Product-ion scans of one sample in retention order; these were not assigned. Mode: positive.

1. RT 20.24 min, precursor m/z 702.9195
158.964 22
226.951 100
227.958 4
294.939 10
362.926 17
363.936 5
430.913 4

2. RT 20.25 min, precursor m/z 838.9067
158.968 11
216.921 4
226.952 100
227.956 3
294.935 6
362.926 46
363.928 7
430.919 38
498.905 9
566.887 4

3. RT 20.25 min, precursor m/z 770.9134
158.964 16
200.952 5
226.952 100
227.954 5
294.939 5
362.927 22
430.915 15
566.889 3

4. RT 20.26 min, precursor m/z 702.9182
158.965 22
226.952 100
227.956 3
228.957 2
294.937 4
362.928 14
430.919 8

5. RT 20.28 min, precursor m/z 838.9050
158.963 10
226.952 100
227.954 4
228.954 3
294.940 22
362.927 55
363.932 3
430.914 48
498.902 11
566.891 7

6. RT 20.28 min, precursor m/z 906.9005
158.963 9
216.922 5
226.951 100
294.936 9
362.927 53
363.928 5
430.915 60
498.901 23
566.889 12
634.868 6

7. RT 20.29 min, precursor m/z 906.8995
158.965 6
226.952 100
294.940 11
362.928 49
430.914 46
431.919 4
498.904 18
566.883 7
634.867 4
702.865 4

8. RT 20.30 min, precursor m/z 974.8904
158.963 14
226.952 90
294.938 10
362.926 76
430.913 100
431.919 7
498.898 19
566.890 14
634.875 15
702.856 9

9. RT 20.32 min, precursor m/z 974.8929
158.963 6
226.950 100
294.940 24
362.928 55
430.913 71
498.906 22
566.890 25
567.899 5
634.876 15
702.850 9

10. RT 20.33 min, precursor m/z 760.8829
158.965 20
200.954 9
216.923 36
226.952 100
282.976 9
352.897 27
354.894 11
362.924 23
420.884 13
430.907 9

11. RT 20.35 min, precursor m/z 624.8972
158.965 4
216.925 9
226.950 17
352.901 4
393.972 3
475.993 3
540.008 14
558.024 4
622.030 100
623.032 20

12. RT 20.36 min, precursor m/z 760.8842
158.965 10
216.924 46
218.921 6
226.953 100
282.979 5
352.896 7
354.898 7
362.921 9
420.889 7
430.918 6

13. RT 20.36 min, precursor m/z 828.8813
158.962 6
216.924 21
226.951 100
294.941 6
352.899 25
354.897 7
362.925 16
420.888 25
422.883 9
430.911 20

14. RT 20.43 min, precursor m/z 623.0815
226.953 14
331.957 12
351.961 11
393.972 24
455.988 15
475.991 24
477.986 39
540.006 100
541.004 16
558.013 33

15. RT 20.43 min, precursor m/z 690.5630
109.105 9
140.065 10
216.923 32
219.219 11
226.951 47
239.240 9
280.266 9
549.489 100
550.487 61
551.489 9

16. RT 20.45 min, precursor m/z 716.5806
95.087 12
121.101 6
135.114 6
140.068 4
280.268 5
294.283 5
480.323 4
575.501 100
576.505 37
577.507 10

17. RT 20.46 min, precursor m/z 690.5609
158.963 5
216.925 13
226.954 7
237.223 9
313.273 5
420.895 5
547.464 4
549.489 100
550.493 27
551.502 9

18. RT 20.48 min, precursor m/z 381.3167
180.102 17
206.117 24
225.160 28
234.114 47
236.130 16
263.144 16
291.170 91
292.172 20
336.229 100
337.230 21

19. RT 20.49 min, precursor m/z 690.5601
111.118 5
237.219 13
239.242 8
280.264 8
311.259 7
313.270 5
547.474 4
549.488 100
550.492 44
551.490 6

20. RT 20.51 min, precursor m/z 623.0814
331.954 16
351.961 13
393.970 26
413.976 14
415.971 21
455.991 14
475.992 20
477.987 43
540.007 100
558.017 39

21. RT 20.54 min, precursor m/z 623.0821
331.956 13
393.970 22
413.978 21
415.973 12
455.987 19
475.993 21
477.991 35
540.007 100
541.010 14
558.020 32

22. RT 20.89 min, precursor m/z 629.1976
97.030 20
138.057 7
152.057 100
214.117 7
254.096 7
309.031 11
478.100 12
497.086 6
504.010 7
511.718 7

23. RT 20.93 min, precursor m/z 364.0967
100.020 7
152.056 100
153.044 40
174.974 7
191.951 7
231.053 9
278.044 7
303.955 22
305.990 19
321.971 7

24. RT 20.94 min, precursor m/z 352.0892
135.027 11
138.062 10
152.057 100
203.055 15
303.957 27
304.051 10
305.992 17
307.987 11
321.966 11
329.087 10

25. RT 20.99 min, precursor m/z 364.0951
136.930 7
152.058 100
153.044 22
269.970 8
303.958 13
305.986 8
321.963 9
322.977 8
323.969 8
324.007 8

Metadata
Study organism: Colostethus panamansis
MS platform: maXis
Extract: ethyl acetate
Setting: ventral skin
Medium: R2A broth
Project: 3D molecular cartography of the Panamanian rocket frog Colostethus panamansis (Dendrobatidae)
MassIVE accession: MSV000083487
